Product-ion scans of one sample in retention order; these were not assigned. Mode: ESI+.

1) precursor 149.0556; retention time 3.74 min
81.0639:60
95.0803:84
105.0277:178
146.0583:50
149.0555:999

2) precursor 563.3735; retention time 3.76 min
97.0629:52
115.0732:43
127.1070:39
145.1074:49
163.1087:40
199.0879:40
277.1390:84
305.1862:40
325.1943:46
335.1594:40
337.1062:117
348.2277:40
363.1557:45
363.2162:64
387.2693:49
393.2209:53
419.2430:40
441.2714:41
445.2559:72
447.2721:94
449.8071:44
504.2892:46
505.3151:128
534.9978:41
560.3338:97
561.2220:40
561.2827:159
561.3441:999

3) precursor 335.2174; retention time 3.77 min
95.0808:33
155.1059:53
159.0092:33
165.0696:24
184.8717:26
189.0519:24
189.0906:33
199.1490:25
205.1583:41
210.9475:47
233.0697:32
236.0251:34
243.0572:29
243.2158:42
269.0621:30
275.1685:29
280.1211:25
285.1075:42
290.1813:28
296.9889:39
297.1690:29
309.1528:26
309.2149:33
313.0637:42
332.8328:39
333.1705:113
333.2028:197
335.2158:999

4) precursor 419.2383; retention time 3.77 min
95.0449:44
111.0699:30
125.0951:43
136.9839:30
144.0619:29
179.1027:43
187.1390:40
201.1506:37
222.1143:35
233.0772:41
235.0442:30
252.1937:52
267.1526:31
289.2244:32
291.1595:31
311.1277:31
327.1680:33
331.1383:34
342.1980:32
361.2390:38
388.2142:117
389.2119:112
399.2328:82
400.2416:31
417.1754:42
417.2258:156
417.2663:160
419.2390:999

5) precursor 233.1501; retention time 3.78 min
109.1001:86
168.9466:86
180.0037:56
181.0618:60
189.0448:100
202.1059:90
209.0633:60
233.1505:999

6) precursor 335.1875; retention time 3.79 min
105.0342:119
119.0830:163
121.0948:139
123.1028:129
127.1020:115
130.1227:148
149.0570:206
150.0608:129
169.1183:124
177.1237:191
179.1453:115
197.0547:215
214.0920:115
226.0794:129
235.1274:158
239.1223:134
245.1425:210
258.1395:139
263.1017:134
279.2270:511
287.9927:124
288.2284:134
293.1870:119
317.2087:272
318.2165:311
320.1966:134
333.1714:249
333.2052:999

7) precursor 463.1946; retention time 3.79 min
119.0867:13
123.0373:17
124.0709:15
135.1153:13
187.1514:13
195.0983:13
201.1425:14
205.1134:21
243.0566:16
243.0860:27
245.1107:16
262.2527:17
263.1415:14
265.2733:15
279.1517:13
280.2596:45
283.2667:15
307.1662:28
342.0860:13
347.1096:32
359.1857:14
389.2057:16
442.3337:17
460.3370:35
461.2495:101
461.2846:71
461.3370:24
463.1938:999

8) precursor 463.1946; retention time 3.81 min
101.0508:33
109.0623:46
147.0812:34
148.0508:34
182.0732:31
235.0926:31
243.0703:35
245.1186:34
274.1653:34
280.2660:33
281.2660:35
289.1497:55
290.1629:32
291.2136:31
305.1914:31
322.1226:36
339.1724:32
347.1066:41
408.2456:35
415.2120:48
428.1776:31
443.2767:62
447.2940:40
460.3368:36
461.1750:35
461.2576:129
461.2828:152
463.1941:999

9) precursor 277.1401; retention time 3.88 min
109.1003:20
119.0539:26
119.0873:33
121.0987:47
148.0604:28
159.0835:25
165.0927:26
171.0324:26
184.9139:30
185.1283:30
195.1739:23
213.9209:28
217.1141:39
221.0956:52
223.0163:26
233.1032:33
233.1917:34
235.1280:36
237.1405:27
239.1993:23
242.1048:31
242.1552:21
251.0789:31
258.1387:28
261.1337:36
275.2728:45
277.1398:999

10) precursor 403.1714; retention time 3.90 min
97.0971:54
133.9717:66
149.0547:86
170.9928:54
177.0082:66
184.1631:51
205.1344:59
227.0652:66
227.1214:54
233.0755:66
241.0446:54
249.1380:51
258.1807:69
272.0639:54
303.1507:54
323.0597:54
335.8741:59
343.1870:54
349.1478:66
367.9988:64
370.9891:64
383.1787:103
385.2192:66
395.9659:64
398.0204:61
401.2154:125
401.2574:152
403.1723:999

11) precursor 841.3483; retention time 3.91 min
179.0873:32
199.1122:22
221.1321:34
223.1665:23
245.0503:22
277.1854:23
305.1483:23
339.1965:25
373.1844:22
375.2167:23
399.2263:25
495.2690:23
523.2257:25
543.3309:22
601.2533:66
661.2735:29
662.2849:36
690.3900:22
708.3057:23
721.3015:40
781.3291:173
782.3387:84
783.3376:31
837.4010:25
837.5264:25
839.3613:23
839.4334:44
841.3459:999

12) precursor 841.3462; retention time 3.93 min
181.1029:11
193.1021:14
275.1972:11
279.1761:14
301.1877:12
303.1634:11
319.1743:14
339.1976:28
353.2176:11
360.6573:11
399.2133:21
437.1696:11
491.2211:15
592.8387:12
601.2571:28
661.2940:20
662.2896:20
721.2029:13
721.3016:45
722.2997:45
761.4820:11
781.3228:182
782.3244:48
783.3318:40
830.8842:17
838.7984:12
839.4625:17
841.3452:999

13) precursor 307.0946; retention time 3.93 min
119.0755:30
123.0373:39
125.0975:54
153.0204:31
153.0866:49
171.0808:27
171.1222:30
193.1257:56
201.0589:63
204.0976:30
209.0475:33
221.0958:35
227.0599:34
229.1076:34
235.0879:31
244.0758:34
245.0682:103
245.1371:33
263.0817:135
267.1598:27
284.0537:35
289.1853:36
290.1686:31
291.1948:52
297.1576:29
301.1006:57
305.1646:82
307.0937:999

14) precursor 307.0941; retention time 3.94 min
95.0426:57
107.0802:55
112.0396:57
125.1103:62
139.0739:68
151.0755:75
154.1210:62
157.0984:81
161.0931:70
163.1085:70
167.1043:73
191.1048:70
192.0568:62
197.0490:60
199.1035:70
213.0999:75
219.0130:65
242.1948:62
246.0557:57
249.0575:55
263.0834:125
271.1719:70
274.6929:99
283.0306:99
289.2249:73
305.1513:83
305.1712:99
307.0928:999

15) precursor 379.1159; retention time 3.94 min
95.0838:62
133.0806:58
149.0154:60
149.1304:71
150.1276:96
151.0695:58
159.1141:53
183.1076:71
195.1107:85
197.0137:85
209.0604:65
211.1133:67
211.9716:58
215.1045:69
216.1376:56
220.0870:65
225.0944:53
232.1364:71
257.1876:58
259.1173:89
295.1012:56
313.0806:69
343.2728:80
351.1976:78
361.2615:58
377.1926:129
377.2274:189
379.1143:999

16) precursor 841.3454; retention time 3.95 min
221.1303:18
283.1820:15
307.0885:17
317.1407:18
400.2206:16
402.2037:15
419.2792:17
483.2861:16
495.0401:15
527.3323:16
529.1001:16
542.2383:20
601.2651:49
609.2545:19
661.2674:20
661.3046:19
677.3109:15
721.2353:20
721.2944:92
722.2807:30
722.3301:18
781.3246:147
782.3199:61
783.3268:27
838.4012:18
839.4719:27
839.5248:18
841.3469:999

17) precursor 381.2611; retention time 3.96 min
121.0251:36
123.0402:26
129.0322:38
169.0882:28
169.1965:38
200.1534:28
207.1016:26
217.1881:27
225.1752:30
230.1038:32
234.9869:29
241.0718:35
247.1304:48
252.1022:29
259.1292:26
265.1396:28
275.0424:27
277.0359:26
281.0632:26
286.1617:38
293.1187:31
293.2003:42
369.0188:32
379.1102:122
379.1463:66
379.2128:75
379.2562:61
381.2604:999

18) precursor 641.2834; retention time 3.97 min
135.0859:31
197.0126:31
223.1408:27
227.1284:165
245.0617:35
255.1835:27
263.0793:35
288.1438:30
301.0959:56
330.1715:38
330.2995:29
331.1808:38
333.2072:71
337.1059:33
338.1298:36
427.2084:29
430.2673:29
451.2487:30
453.1810:187
454.1910:49
455.1990:38
470.1475:32
471.1926:90
479.2094:29
535.2297:35
621.2827:32
639.3340:123
641.2868:999

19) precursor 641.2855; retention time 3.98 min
126.0928:86
153.1256:92
181.0861:89
199.1191:112
227.1282:256
245.0645:112
245.1419:92
246.0722:121
283.1519:89
337.1010:144
351.2124:115
387.1333:132
395.2235:138
399.2342:106
409.2418:175
453.1855:264
453.2410:89
461.2160:103
470.2095:103
471.1896:233
497.2175:100
561.0182:89
623.3403:129
625.3686:92
638.3837:141
639.2852:89
639.3286:405
641.2815:999

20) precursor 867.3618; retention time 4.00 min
143.0829:51
161.0648:42
181.0975:39
193.1624:40
201.1286:43
210.1367:41
425.2342:50
443.1512:43
447.2129:52
491.7090:39
499.3184:39
503.8221:41
528.7645:39
549.2520:50
553.2941:41
553.3878:50
654.4016:42
735.4130:40
743.4318:50
779.6792:40
807.3367:152
808.3422:77
809.3434:37
810.3469:42
863.4917:41
863.5974:48
864.4374:45
867.3633:999

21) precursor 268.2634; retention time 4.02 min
81.0704:23
111.1108:19
135.0741:22
137.1306:16
139.1110:29
141.0840:21
145.0883:37
151.0358:17
153.1348:23
181.1177:14
205.1748:19
211.2029:32
219.0515:21
221.9046:26
241.0434:18
250.1458:19
252.1870:15
268.2637:999

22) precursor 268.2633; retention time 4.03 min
91.0455:45
95.0807:46
141.0898:43
151.0725:42
160.1155:28
162.0583:40
169.1166:32
178.0370:43
179.1398:25
193.0566:45
193.1574:33
211.2097:66
213.1180:45
215.0244:33
221.2240:36
223.0635:31
227.1073:42
239.0560:35
240.1895:28
243.1465:38
244.8521:32
245.9090:25
251.2007:54
257.0760:36
260.1372:27
261.0163:25
263.0602:25
268.2607:999

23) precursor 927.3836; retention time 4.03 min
155.1103:11
229.1291:10
269.1937:12
301.1796:10
309.1622:9
316.3034:10
351.1900:10
365.2162:13
381.2304:11
425.2265:20
485.2619:15
504.2093:9
567.2572:10
627.2793:34
628.2720:13
687.2885:16
747.3256:15
749.3177:10
807.3423:56
808.3301:12
826.3458:11
867.3630:199
868.3640:59
869.3521:21
869.3889:18
879.2739:13
923.5385:18
927.3832:999

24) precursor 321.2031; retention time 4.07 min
83.0813:72
85.0604:76
108.0510:51
121.0974:53
123.1037:47
145.0598:64
152.0332:51
155.0229:53
163.0375:45
175.1136:76
177.0533:47
177.0911:74
185.0953:49
187.0071:55
207.0534:115
227.0970:85
254.8640:59
259.1638:66
263.1595:53
277.1405:74
285.0855:66
290.1693:72
302.2215:51
303.2312:55
315.1495:51
319.1913:119
319.2260:72
321.2011:999

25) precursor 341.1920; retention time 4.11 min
81.0620:39
83.0789:54
106.0332:29
113.0914:41
141.1258:27
149.1301:32
151.1453:24
153.0921:24
155.1050:60
159.1217:24
163.0734:247
169.1181:40
187.1197:32
209.0923:24
215.1285:53
229.0715:34
245.1074:25
247.1695:26
283.0925:44
298.1768:56
303.0723:25
303.1350:26
307.1861:28
313.0854:31
323.2118:29
339.1765:46
339.2504:121
341.1929:999

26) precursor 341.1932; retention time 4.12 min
81.0608:50
95.0843:88
105.0255:86
113.0941:60
125.0762:51
125.0926:109
133.0717:60
137.0914:58
149.0573:61
150.0255:53
163.0720:375
169.0871:55
181.0858:76
185.1155:58
198.1139:66
227.0512:56
237.2203:51
257.1532:55
284.1645:63
298.1698:50
304.1349:71
319.1556:50
323.2022:101
325.1999:78
339.1121:197
339.1581:50
339.2217:147
341.1946:999

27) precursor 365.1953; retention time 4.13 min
107.0825:85
154.9289:97
163.0704:223
178.0944:89
181.0826:149
189.1106:104
199.1522:89
205.1622:111
206.1163:89
211.1299:93
221.1499:93
231.1430:85
237.1134:141
239.1262:97
243.0950:394
245.1945:89
265.1471:85
277.2104:104
290.1814:85
321.2116:85
323.1302:85
324.3297:167
339.1417:141
361.2224:85
363.1226:167
363.2070:137
363.2438:219
365.1951:999

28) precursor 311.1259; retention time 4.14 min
93.0637:99
99.0789:79
109.0996:95
119.0900:81
123.0774:116
141.1233:146
142.9364:199
145.0753:79
147.1097:83
149.0912:59
160.9467:67
173.1165:175
197.1126:63
197.1508:81
205.1720:73
247.1134:83
249.2191:227
255.1683:71
272.1801:79
275.1960:81
277.2198:227
291.1957:89
292.2022:81
293.2068:167
295.2304:185
309.1713:69
309.2012:142
311.1263:999

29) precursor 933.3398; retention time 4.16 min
371.0788:18
389.0909:11
451.0356:26
469.0477:82
470.0489:18
471.0512:10
619.2240:999
620.2280:331
621.2291:102
622.2253:21
623.2203:16
637.2350:85
638.2383:31
639.2377:13
669.3258:11
933.3327:27

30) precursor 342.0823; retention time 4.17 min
105.0290:912
106.0329:72
149.0570:999
150.0608:120
151.0712:18
163.0722:36
182.9704:49
194.9720:24
200.9816:46
212.9805:62
220.9836:26
237.0008:20
238.9987:181
240.0009:27
257.0113:19
265.0150:128
266.0202:20
267.0146:35
281.0332:62
282.0345:25
283.0255:869
284.0301:125
285.0271:136
286.0296:16
287.0199:24
317.0114:32
340.1188:52
342.0833:134

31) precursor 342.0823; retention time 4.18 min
105.0289:995
106.0315:47
107.0360:22
149.0569:988
150.0600:98
151.0610:26
163.0719:75
182.9703:68
200.9849:28
212.9845:77
214.9875:20
220.9894:39
230.9936:27
236.9999:24
239.0014:156
257.0100:31
263.0230:35
265.0135:220
266.0142:41
267.0160:64
277.2141:20
281.0293:41
283.0263:999
284.0296:120
285.0262:119
317.0045:21
340.1108:79
342.0813:114

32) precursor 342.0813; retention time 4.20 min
104.0444:39
105.0290:919
106.0293:41
109.0942:51
149.0558:999
150.0580:82
153.1242:60
163.0727:399
182.9726:103
185.0260:65
195.1357:39
200.9824:59
226.9848:47
239.0005:188
240.0035:72
265.0141:70
266.0166:68
267.0126:65
273.1496:43
281.0256:95
283.0234:825
284.0229:59
285.0286:191
286.0414:52
331.1516:41
340.1171:181
340.2517:94
342.0804:140

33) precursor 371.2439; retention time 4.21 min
81.0663:30
86.0241:34
97.0954:34
111.0788:37
125.0942:137
127.1037:59
128.0943:43
137.1301:31
149.0559:113
163.0777:32
171.1010:96
177.1308:30
189.1116:66
197.0987:27
203.1874:30
264.0177:44
268.2550:48
313.6827:32
324.3249:274
325.3276:66
326.3374:35
345.1628:28
361.1650:30
369.2601:36
369.2955:41
369.3354:41
369.3829:393
371.2438:999

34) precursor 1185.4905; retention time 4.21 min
196.1149:10
215.1373:10
219.1038:18
293.2091:10
299.1782:11
383.2354:10
413.1507:10
531.3567:15
543.2017:10
582.2982:13
623.3275:11
733.0759:12
735.3033:14
766.3460:13
885.4001:11
901.4430:13
945.4198:18
946.4189:18
1065.4520:21
1065.5524:13
1095.5908:13
1125.4791:71
1127.4596:20
1135.7023:15
1136.2683:12
1182.6283:11
1183.4982:11
1185.4890:999

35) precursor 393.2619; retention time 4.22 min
123.0376:139
156.0696:54
177.0859:54
187.0249:54
189.0930:59
193.0408:57
193.1547:67
195.1041:81
223.1671:59
227.0618:63
251.1236:78
256.2465:72
257.0537:63
263.0803:59
293.1086:57
308.1637:57
337.1129:78
351.1661:61
353.2139:57
353.2382:57
367.9723:65
369.2347:61
371.6847:61
377.2376:107
391.1906:57
391.2401:135
391.2735:74
393.2617:999

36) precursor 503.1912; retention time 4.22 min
105.0279:70
149.0566:999
150.0578:167
153.0844:32
163.0722:24
179.0568:23
193.0838:210
193.1192:29
194.0915:32
196.9950:22
209.1459:26
239.0915:22
245.2028:24
293.1028:123
301.1370:24
334.0962:58
336.1541:23
337.1260:179
338.1350:36
348.1143:22
355.1871:23
373.2526:26
380.2041:26
401.6636:26
413.2566:24
501.2306:29
501.2818:81
501.3191:86

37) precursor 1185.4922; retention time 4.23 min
155.0774:12
235.1369:10
267.1623:10
268.1424:10
307.1863:12
443.2605:15
692.7168:12
710.6962:12
765.3323:19
825.3788:23
826.3560:12
945.3984:19
946.4143:17
947.3994:10
980.5272:13
1005.3941:13
1065.4351:23
1066.4532:30
1067.4620:11
1125.4037:24
1125.4779:81
1126.4648:25
1127.4583:13
1128.4733:15
1149.6915:15
1181.1292:18
1183.2875:16
1185.4916:999

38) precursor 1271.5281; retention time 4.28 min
257.1335:18
259.1527:14
263.1884:11
363.2034:14
482.2150:11
547.5958:11
649.3241:12
749.3903:12
767.9265:18
851.3760:11
911.3983:10
919.9869:12
924.2793:11
937.1086:12
977.8668:11
1091.4755:21
1092.4698:21
1108.4170:10
1112.7802:11
1151.4724:31
1151.5201:26
1152.4913:12
1153.5222:10
1180.1194:10
1211.5018:60
1212.5153:34
1213.5228:26
1271.5303:999

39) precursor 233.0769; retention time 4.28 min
106.0519:118
135.1127:84
179.1079:75
187.0252:61
189.1304:52
204.1031:81
209.0568:46
222.1165:58
233.0789:999

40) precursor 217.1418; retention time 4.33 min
81.0622:999
125.0928:642
153.0878:666
155.1000:476
171.1377:500
178.9965:452
182.1129:832
189.1081:452
193.0972:904
195.0554:618
207.0560:452
215.0217:523

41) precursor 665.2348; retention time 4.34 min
141.0913:26
191.1053:38
227.1669:23
305.2011:25
308.1656:39
333.2065:34
337.1044:763
338.1155:93
338.6828:25
339.1122:30
346.8869:36
351.0601:25
351.1217:999
352.1212:285
353.1302:49
354.1288:27
377.2338:28
379.0783:23
412.2154:25
505.3015:28
513.2913:23
587.3162:28
619.1877:26
649.3923:38
662.3887:62
663.3180:36
663.3663:77
663.4417:65

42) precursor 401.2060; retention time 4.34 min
107.0807:89
119.0484:85
139.1117:99
147.0744:82
173.1299:157
191.0948:123
197.1184:109
198.1379:99
215.0321:112
229.1215:89
241.0703:89
241.1624:102
247.1831:102
271.0063:89
312.0527:109
316.9907:126
318.9790:95
322.1241:123
329.0517:92
335.0020:109
366.9899:106
377.1692:99
377.7543:82
385.3051:82
399.1902:228
399.2876:184
399.3272:126
401.2071:999

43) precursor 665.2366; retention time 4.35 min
127.0938:15
229.1458:14
248.1507:18
265.1523:15
278.1568:16
334.2147:38
335.1251:37
335.2206:16
337.1026:772
338.1067:121
351.1206:999
351.2474:21
352.1257:205
353.1302:35
353.1911:19
357.1522:18
385.6607:14
396.2237:18
397.6831:15
429.2164:13
524.1394:15
567.2715:15
627.3983:16
661.3834:14
662.2325:14
662.4047:22
663.3751:56
663.4423:22

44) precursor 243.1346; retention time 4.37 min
114.9621:62
171.1327:49
190.9866:96
203.0539:62
210.1023:108
215.1584:53
217.1700:71
243.1344:999

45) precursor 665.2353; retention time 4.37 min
80.0495:55
141.0179:57
305.2083:54
308.1771:64
335.1631:66
335.2165:90
337.0995:416
338.1068:220
341.2724:62
351.1195:999
352.1227:187
352.2198:54
353.2697:74
354.3073:55
384.2143:52
391.2274:57
403.6664:62
417.1975:57
504.3539:52
509.3005:52
604.4031:54
615.3962:57
629.4432:71
634.3308:57
662.3878:62
662.5633:52
663.3499:113
663.4350:367

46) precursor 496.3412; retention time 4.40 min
95.0809:62
104.1030:107
105.1069:145
107.0801:135
125.0585:65
139.0614:70
149.1328:110
167.1396:65
177.0927:67
184.0734:487
209.1199:97
235.0570:65
315.1850:70
337.0994:125
351.1512:65
365.2274:65
375.2594:70
380.6737:65
443.3710:140
453.1867:92
459.1461:77
478.3372:65
493.1996:112
493.2747:305
493.3135:115
494.3160:277
494.5660:110
496.3445:999

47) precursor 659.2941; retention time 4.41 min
99.0345:86
107.0820:73
145.0961:81
149.0554:112
173.1172:94
193.1307:81
227.1638:81
246.1346:81
259.0272:81
268.0385:75
276.1558:88
293.2064:99
337.1059:343
345.1792:999
346.1825:276
365.1378:151
365.2354:140
398.2396:81
412.3937:91
415.2300:91
467.1859:101
473.3003:109
559.2596:101
627.0547:78
639.4270:75
656.3470:127
657.3708:330
657.4384:151

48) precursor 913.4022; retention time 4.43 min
123.0371:94
125.0893:84
169.0997:79
249.1648:84
293.2064:72
335.1837:72
353.2045:72
355.1853:75
415.2623:72
421.3596:72
451.2890:72
487.2596:72
517.2332:82
517.2755:82
529.3206:94
533.1923:70
569.2738:72
577.0632:82
603.3278:79
615.3539:96
703.4875:84
797.3104:104
853.3690:116
853.4379:70
909.5184:147
911.5097:99
911.5516:89
913.4030:999

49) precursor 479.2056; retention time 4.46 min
99.0508:31
109.0966:44
123.0369:75
129.0472:36
135.1185:30
153.0829:50
155.1118:32
165.1316:53
171.0977:31
172.1010:30
255.1319:33
274.0516:38
289.1628:36
312.0543:33
319.1405:98
327.2083:38
359.1857:31
383.1575:36
399.4312:38
401.2578:44
430.1774:32
459.2737:47
463.4061:47
476.3103:59
477.2807:145
477.3280:68
477.3817:49
479.2046:999

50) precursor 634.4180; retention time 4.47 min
89.0586:48
124.0690:48
154.0839:86
172.0927:51
267.1112:38
293.2165:48
295.0901:38
337.0991:41
339.1110:37
363.1814:47
365.1349:999
366.1387:206
367.1522:39
453.2741:50
454.3529:331
455.3365:50
455.3550:51
462.2314:67
463.2660:62
472.3655:87
478.2938:60
531.2838:38
616.4131:74
631.3889:93
632.0297:38
632.3770:263
632.7519:44
632.8760:169

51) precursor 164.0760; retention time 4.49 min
77.0324:22
81.0276:11
105.0287:999
106.0319:102
164.0763:325

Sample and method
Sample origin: Homo sapiens
Acquired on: maXis
Study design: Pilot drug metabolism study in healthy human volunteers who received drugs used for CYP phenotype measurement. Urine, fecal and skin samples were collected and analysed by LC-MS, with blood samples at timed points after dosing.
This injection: material: skin; clinical group: healthy
Project: DrugMetabolism
MassIVE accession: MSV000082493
